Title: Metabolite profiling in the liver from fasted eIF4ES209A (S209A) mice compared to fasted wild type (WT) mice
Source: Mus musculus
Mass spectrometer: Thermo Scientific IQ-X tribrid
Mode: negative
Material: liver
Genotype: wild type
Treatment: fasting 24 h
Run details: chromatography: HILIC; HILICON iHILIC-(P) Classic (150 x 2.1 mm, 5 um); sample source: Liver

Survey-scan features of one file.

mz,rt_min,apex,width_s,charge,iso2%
195.008,3.85,3.1e4,7,-,-
370.137,3.85,3.0e4,10,-,-
181.029,3.85,2.7e4,6,-,-
399.100,3.85,2.7e4,10,-,-
236.093,3.85,2.6e4,9,-,-
147.030,3.85,2.5e4,12,-,-
236.079,3.85,2.2e4,7,-,-
433.151,3.85,2.1e4,12,-,-
413.150,3.85,1.8e4,15,-,-
249.008,3.85,1.7e4,7,-,-
366.015,3.85,1.7e4,13,-,-
294.084,3.85,1.6e4,12,-,-
304.046,3.85,1.6e4,9,-,-
199.073,3.85,1.5e4,7,-,-
267.066,3.85,1.4e4,6,-,-
571.142,3.85,1.4e4,10,-,-
146.046,3.85,1.3e4,12,-,-
161.009,3.87,6.5e4,7,-,-
140.986,3.87,5.7e4,9,-,-
436.159,3.87,2.5e4,6,-,-
92.025,3.87,2.1e4,12,-,-
89.021,3.87,1.7e4,9,-,-
441.188,3.87,1.6e4,12,-,-
169.062,3.90,1.6e5,10,1,-
192.034,3.90,2.8e4,10,-,-
255.099,3.90,1.9e4,12,-,-
202.072,3.90,1.6e4,12,-,-
134.053,3.92,1.4e5,13,-,-
79.957,3.92,7.2e4,7,-,-
134.054,3.92,7.0e4,13,-,-
149.046,3.92,5.4e4,11,-,-
103.043,3.92,4.8e4,17,-,-
103.044,3.92,4.0e4,10,-,-
134.056,3.92,3.6e4,13,-,-
441.130,3.92,2.1e4,7,-,-
134.058,3.92,1.9e4,15,-,-
441.081,3.92,1.4e4,7,-,-
159.555,3.92,1.3e4,12,-,-
151.995,3.95,9.5e4,17,2,-
223.040,3.95,3.5e4,12,-,-
139.051,3.95,2.0e4,12,-,-
152.999,3.95,2.0e4,17,-,-
106.981,3.97,1.0e5,17,-,-
153.002,3.97,8.2e4,17,-,-
342.968,3.97,2.9e4,12,-,-
113.072,4.00,2.1e5,9,1,-
152.008,4.00,1.4e5,18,-,-
326.994,4.00,1.3e5,12,1,7
152.009,4.00,1.2e5,15,-,-
363.090,4.00,1.0e5,14,1,10
173.984,4.00,3.1e4,14,-,-
126.020,4.00,2.9e4,14,-,-
117.056,4.00,2.5e4,26,-,-
119.037,4.00,2.4e4,9,-,-
516.100,4.00,2.1e4,9,-,-
119.039,4.00,1.5e4,8,-,-
112.052,4.02,2.0e5,12,1,-
107.061,4.02,4.7e4,15,-,-
152.012,4.02,4.7e4,17,-,-
251.928,4.02,4.0e4,12,1,-
152.016,4.02,1.5e4,14,-,-
151.991,4.05,2.0e4,11,-,-
342.014,4.07,4.5e4,12,-,-
349.162,4.07,4.3e4,21,1,-
344.030,4.07,4.1e4,12,1,-
171.041,4.07,3.1e4,12,-,-
117.039,4.07,2.4e4,6,-,-
762.364,4.07,1.9e4,21,-,-
215.129,4.10,8.4e4,15,-,-
170.986,4.10,5.4e4,11,-,-
91.043,4.10,3.1e4,6,-,-
172.983,4.10,1.7e4,11,-,-
138.017,4.10,1.4e4,11,-,-
235.082,4.12,2.4e5,11,1,-
135.945,4.12,1.5e5,73,-,-
112.986,4.12,1.2e5,76,-,-
130.931,4.12,1.2e5,41,-,-
866.556,4.12,1.1e5,11,1,26
818.555,4.12,9.2e4,12,1,16
114.936,4.12,6.9e4,55,-,-
842.555,4.12,5.8e4,14,1,-
162.023,4.12,5.5e4,8,-,-
142.051,4.12,5.3e4,9,-,-
132.929,4.12,5.2e4,41,-,-
74.991,4.12,4.6e4,17,-,-
599.321,4.12,4.5e4,15,1,-
205.029,4.12,3.8e4,14,-,-
116.935,4.12,3.5e4,23,-,-
452.278,4.12,3.4e4,15,-,-
762.508,4.12,3.3e4,14,-,-
371.150,4.12,3.3e4,9,-,-
75.009,4.12,3.0e4,15,-,-
72.993,4.12,3.0e4,18,-,-
422.088,4.12,2.6e4,6,-,-
503.119,4.12,2.5e4,8,-,-
214.036,4.12,2.2e4,11,-,-
85.004,4.12,2.2e4,62,-,-
95.025,4.12,2.2e4,15,-,-
115.077,4.12,2.2e4,71,-,-
101.061,4.12,1.9e4,58,-,-
92.022,4.12,1.7e4,98,-,-
816.540,4.12,1.7e4,9,-,-
161.059,4.12,1.6e4,8,-,-
582.342,4.12,1.6e4,11,-,-
174.077,4.12,1.5e4,9,-,-
892.571,4.12,1.4e4,8,-,-
109.942,4.12,1.3e4,39,-,-
274.112,4.15,2.4e5,11,1,5
396.072,4.15,1.8e5,8,-,-
137.036,4.15,1.1e5,11,-,-
146.046,4.15,8.6e4,9,-,-
196.134,4.15,6.5e4,9,-,-
137.941,4.15,5.1e4,77,-,-
217.083,4.15,3.0e4,9,-,-
428.142,4.15,2.7e4,9,-,-
103.043,4.15,2.7e4,15,-,-
84.045,4.15,2.3e4,15,-,-
240.124,4.15,2.3e4,11,-,-
281.249,4.15,2.3e4,29,-,-
135.971,4.15,2.0e4,20,-,-
478.025,4.15,2.0e4,11,-,-
90.010,4.15,1.8e4,24,-,-
154.087,4.15,1.8e4,73,-,-
480.022,4.15,1.6e4,9,-,-
253.060,4.17,2.4e5,12,1,-
122.976,4.17,2.0e5,18,-,-
404.131,4.17,1.9e5,9,1,-
556.326,4.17,1.2e5,12,1,-
324.094,4.17,5.6e4,9,-,-
282.135,4.17,5.2e4,11,-,-
171.052,4.17,3.9e4,11,-,-
159.030,4.17,3.4e4,9,-,-
112.015,4.17,3.3e4,11,-,-
584.357,4.17,2.8e4,14,-,-
226.049,4.17,2.6e4,12,-,-
96.020,4.17,2.3e4,12,-,-
186.092,4.17,1.5e4,9,-,-
435.252,4.17,1.3e4,6,-,-
167.046,4.20,1.3e5,6,-,-
379.172,4.20,1.0e5,12,1,-
206.082,4.20,8.6e4,11,-,-
409.236,4.20,5.9e4,14,1,-
233.093,4.20,5.6e4,12,2,-
738.395,4.20,5.0e4,9,1,-
407.088,4.20,4.7e4,8,-,-
194.013,4.20,4.4e4,9,-,-
134.895,4.20,4.2e4,18,-,-
170.997,4.20,3.7e4,15,-,-
619.289,4.20,3.3e4,14,-,-
296.617,4.20,2.8e4,9,-,-
178.018,4.20,2.6e4,8,-,-
580.326,4.20,2.2e4,14,-,-
180.034,4.20,1.9e4,11,-,-
144.067,4.20,1.8e4,29,-,-
524.278,4.20,1.8e4,26,-,-
478.294,4.20,1.5e4,18,-,-
168.014,4.20,1.5e4,6,-,-
350.109,4.22,1.6e5,14,1,-
235.039,4.22,1.4e5,9,-,-
306.058,4.22,8.8e4,14,1,-
116.037,4.22,7.3e4,9,-,-
570.194,4.22,7.2e4,9,1,-
124.007,4.22,6.1e4,14,-,-
193.073,4.22,5.4e4,15,-,-
413.156,4.22,5.3e4,11,1,-
203.013,4.22,4.9e4,9,-,-
467.192,4.22,4.1e4,12,1,-
169.025,4.22,3.1e4,9,-,-
111.026,4.22,3.1e4,9,-,-
292.061,4.22,3.0e4,9,-,-
308.050,4.22,2.4e4,14,-,-
243.085,4.22,2.4e4,9,-,-
195.051,4.22,2.1e4,15,-,-
574.281,4.22,1.9e4,18,-,-
194.906,4.22,1.9e4,8,-,-
342.988,4.22,1.8e4,9,-,-
229.083,4.22,1.7e4,12,-,-
244.040,4.22,1.5e4,8,-,-
136.892,4.22,1.4e4,17,-,-
110.025,4.25,2.4e5,11,1,-
360.105,4.25,2.3e5,8,1,-
454.150,4.25,2.1e5,12,1,-
172.098,4.25,1.6e5,11,1,-
271.057,4.25,1.0e5,11,1,-
152.035,4.25,9.3e4,9,-,-
265.044,4.25,9.1e4,14,1,-
507.147,4.25,9.0e4,9,1,-
116.929,4.25,8.4e4,12,-,-
251.079,4.25,8.2e4,9,-,-
153.031,4.25,7.7e4,9,-,-
244.060,4.25,7.1e4,11,-,-
112.017,4.25,6.4e4,9,-,-
509.114,4.25,6.1e4,9,1,-
140.035,4.25,5.6e4,11,-,-
333.094,4.25,3.8e4,11,-,-
82.030,4.25,3.8e4,14,-,-
122.072,4.25,3.5e4,18,-,-
230.115,4.25,3.4e4,11,-,-
140.986,4.25,3.4e4,15,-,-
166.062,4.25,3.0e4,17,-,-
72.045,4.25,2.4e4,9,-,-
248.150,4.25,2.4e4,11,-,-
333.058,4.25,2.2e4,14,-,-
525.088,4.25,2.0e4,9,-,-
182.046,4.25,2.0e4,14,-,-
131.010,4.25,1.9e4,6,-,-
447.083,4.25,1.9e4,8,-,-
223.040,4.25,1.8e4,11,-,-
124.040,4.25,1.8e4,18,-,-
303.084,4.25,1.7e4,12,-,-
122.025,4.25,1.7e4,20,-,-
289.068,4.25,1.7e4,12,-,-
720.202,4.25,1.6e4,8,-,-
151.040,4.25,1.6e4,12,-,-
285.073,4.25,1.5e4,9,-,-
225.052,4.25,1.5e4,12,-,-
347.110,4.25,1.5e4,11,-,-
495.148,4.25,1.4e4,6,-,-
117.032,4.25,1.4e4,12,-,-
665.238,4.25,1.4e4,12,-,-
425.125,4.27,2.1e5,9,1,-
536.210,4.27,1.2e5,9,1,-
341.039,4.27,5.1e4,11,-,-
192.034,4.27,4.4e4,9,-,-
170.057,4.27,4.3e4,8,-,-
195.008,4.27,3.5e4,9,-,-
495.118,4.27,3.0e4,9,-,-
647.700,4.27,2.5e4,9,2,-
636.707,4.27,2.2e4,9,2,-
281.018,4.27,2.0e4,14,-,-
212.835,4.27,1.6e4,27,-,-
130.087,4.30,2.2e5,12,1,-
85.029,4.30,1.6e5,11,1,-
243.074,4.30,1.0e5,11,-,-
202.109,4.30,9.8e4,9,1,-
252.018,4.30,8.3e4,11,-,-
371.105,4.30,6.2e4,9,-,-
287.008,4.30,3.2e4,8,-,-
191.028,4.30,3.2e4,5,-,-
161.009,4.30,2.9e4,15,-,-
132.868,4.30,2.6e4,12,-,-
133.014,4.30,2.5e4,12,-,-
189.004,4.30,2.4e4,15,-,-
143.046,4.30,2.3e4,9,-,-
191.030,4.30,2.0e4,8,-,-
635.700,4.30,1.9e4,9,-,-
399.079,4.30,1.8e4,6,-,-
134.865,4.30,1.6e4,12,-,-
503.228,4.30,1.4e4,8,-,-
225.113,4.30,1.4e4,20,-,-
281.114,4.30,1.4e4,11,-,-
325.044,4.30,1.3e4,6,-,-
462.192,4.33,4.8e4,15,1,-
245.078,4.33,4.2e4,9,-,-
435.089,4.33,3.1e4,11,-,-
129.014,4.33,1.7e4,9,-,-
296.100,4.33,1.6e4,9,-,-
244.119,4.33,1.6e4,18,-,-
568.268,4.33,1.5e4,21,-,-
518.218,4.33,1.4e4,32,-,-
296.617,4.35,1.2e5,8,-,-
218.104,4.35,1.0e5,6,-,-
512.269,4.35,8.6e4,6,1,-
498.290,4.35,7.7e4,6,-,-
152.535,4.35,4.6e4,36,-,-
96.960,4.35,3.9e4,18,-,-
188.093,4.35,3.4e4,18,-,-
420.199,4.35,3.1e4,18,-,-
185.046,4.35,1.5e4,56,-,-
379.101,4.38,2.2e4,8,-,-
696.353,4.38,1.9e4,27,-,-
110.036,4.38,1.7e4,14,-,-
383.047,4.38,1.3e4,6,-,-
79.957,4.40,1.4e5,11,-,-
411.109,4.40,1.1e5,12,1,-
73.029,4.40,7.2e4,12,-,-
124.996,4.40,5.6e4,11,-,-
125.991,4.40,5.5e4,11,-,-
115.040,4.40,3.8e4,27,-,-
515.174,4.40,3.5e4,30,-,-
159.078,4.40,2.4e4,12,-,-
274.076,4.40,2.3e4,14,-,-
164.082,4.40,2.2e4,8,-,-
728.152,4.40,1.8e4,15,-,-
397.223,4.40,1.4e4,27,-,-
317.019,4.43,1.1e5,8,1,-
92.025,4.43,7.4e4,9,-,-
315.003,4.43,6.1e4,9,-,-
346.119,4.43,5.8e4,9,-,-
336.079,4.43,4.3e4,11,-,-
157.013,4.43,4.3e4,11,-,-
106.981,4.43,4.2e4,12,-,-
468.122,4.43,2.8e4,8,-,-
272.972,4.43,2.3e4,8,-,-
418.139,4.43,2.1e4,9,-,-
528.689,4.43,2.0e4,29,2,-
293.052,4.43,1.9e4,8,-,-
476.108,4.43,1.6e4,6,-,-
124.993,4.45,1.2e5,11,-,-
204.088,4.45,5.6e4,14,-,-
537.108,4.45,5.2e4,8,1,-
136.028,4.45,5.2e4,9,-,-
339.098,4.45,3.7e4,8,-,-
124.984,4.45,2.0e4,6,-,-
282.098,4.45,1.7e4,46,-,-
347.146,4.45,1.5e4,9,-,-
186.088,4.45,1.4e4,11,-,-
146.046,4.48,1.5e5,11,1,15
390.134,4.48,7.3e4,18,1,-
195.045,4.48,5.6e4,14,-,-
286.056,4.48,2.9e4,8,-,-
102.020,4.48,2.5e4,12,-,-
264.074,4.48,2.2e4,8,-,-
165.069,4.48,2.0e4,9,-,-
72.009,4.48,1.8e4,9,-,-
213.100,4.48,1.6e4,11,-,-
276.016,4.48,1.5e4,8,-,-
513.161,4.48,1.5e4,24,-,-
270.135,4.48,1.5e4,12,-,-
328.045,4.50,1.2e5,11,1,-
128.040,4.50,9.9e4,11,-,-
279.060,4.50,7.3e4,8,1,-
128.029,4.50,6.2e4,8,-,-
475.160,4.50,2.7e4,8,-,-
128.044,4.50,2.0e4,9,-,-
525.161,4.50,1.5e4,27,-,-
537.665,4.50,1.5e4,27,1,-
295.034,4.50,1.3e4,8,-,-
527.681,4.50,1.3e4,29,2,-
136.007,4.53,2.2e5,11,-,-
513.665,4.53,1.2e5,27,2,-
372.105,4.53,1.0e5,11,1,-
339.123,4.53,9.5e4,9,1,-
514.672,4.53,8.4e4,29,1,11
525.665,4.53,7.8e4,30,2,-
82.030,4.53,5.5e4,12,-,-
382.085,4.53,3.3e4,11,1,-
257.078,4.53,2.6e4,8,-,-
393.085,4.53,2.2e4,9,-,-
226.083,4.53,2.1e4,9,-,-
516.182,4.53,1.9e4,26,2,-
163.018,4.55,2.3e5,6,-,-
126.020,4.55,2.0e5,9,1,12
101.024,4.55,1.4e5,15,-,-
161.046,4.55,9.9e4,12,1,-
166.018,4.55,7.5e4,14,-,-
113.025,4.55,6.3e4,12,-,-
128.030,4.55,6.0e4,9,-,-
196.029,4.55,5.8e4,9,-,-
344.036,4.55,4.2e4,33,2,-
255.032,4.55,4.1e4,35,3,-
150.017,4.55,4.0e4,11,-,-
502.167,4.55,2.6e4,29,2,-
227.961,4.55,2.5e4,11,-,-
302.052,4.55,2.4e4,11,-,-
253.093,4.55,2.0e4,9,-,-
176.057,4.55,2.0e4,12,-,-
388.100,4.55,1.7e4,8,-,-
135.066,4.55,1.4e4,9,-,-
128.046,4.55,1.3e4,9,-,-
182.013,4.58,1.0e5,9,-,-
236.078,4.58,4.6e4,11,-,-
219.021,4.58,4.0e4,9,-,-
223.040,4.58,1.8e4,9,-,-
240.015,4.58,1.7e4,9,-,-
302.136,4.58,1.7e4,12,-,-
220.029,4.60,1.0e5,11,1,-
253.050,4.60,4.3e4,9,-,-
230.115,4.60,3.3e4,9,-,-
262.093,4.60,3.1e4,11,-,-
218.013,4.60,2.6e4,9,-,-
478.187,4.60,1.7e4,12,-,-
192.991,4.60,1.6e4,9,-,-
346.133,4.60,1.3e4,15,-,-
317.126,4.60,1.3e4,14,-,-
189.088,4.63,9.5e4,11,1,-
322.114,4.63,3.4e4,12,-,-
176.002,4.63,3.2e4,9,-,-
132.868,4.63,1.8e4,23,-,-
224.093,4.63,1.8e4,11,-,-
198.114,4.63,1.4e4,14,-,-
425.111,4.63,1.3e4,11,-,-
254.698,4.65,1.5e5,33,-,-
360.072,4.65,1.4e5,11,1,-
123.902,4.65,1.0e5,26,-,-
501.665,4.65,5.1e4,27,-,-
243.124,4.65,4.4e4,12,-,-
173.082,4.65,3.1e4,11,-,-
252.110,4.65,2.1e4,9,-,-
154.062,4.65,2.0e4,9,-,-
500.658,4.65,1.9e4,26,2,-
93.035,4.65,1.9e4,79,-,-
199.072,4.65,1.8e4,9,-,-
351.130,4.65,1.5e4,12,-,-
127.897,4.65,1.5e4,25,-,-
110.072,4.65,1.3e4,11,-,-
93.001,4.68,1.0e5,29,-,-
130.051,4.68,7.5e4,11,-,-
213.113,4.68,5.2e4,12,-,-
177.077,4.68,5.1e4,9,-,-
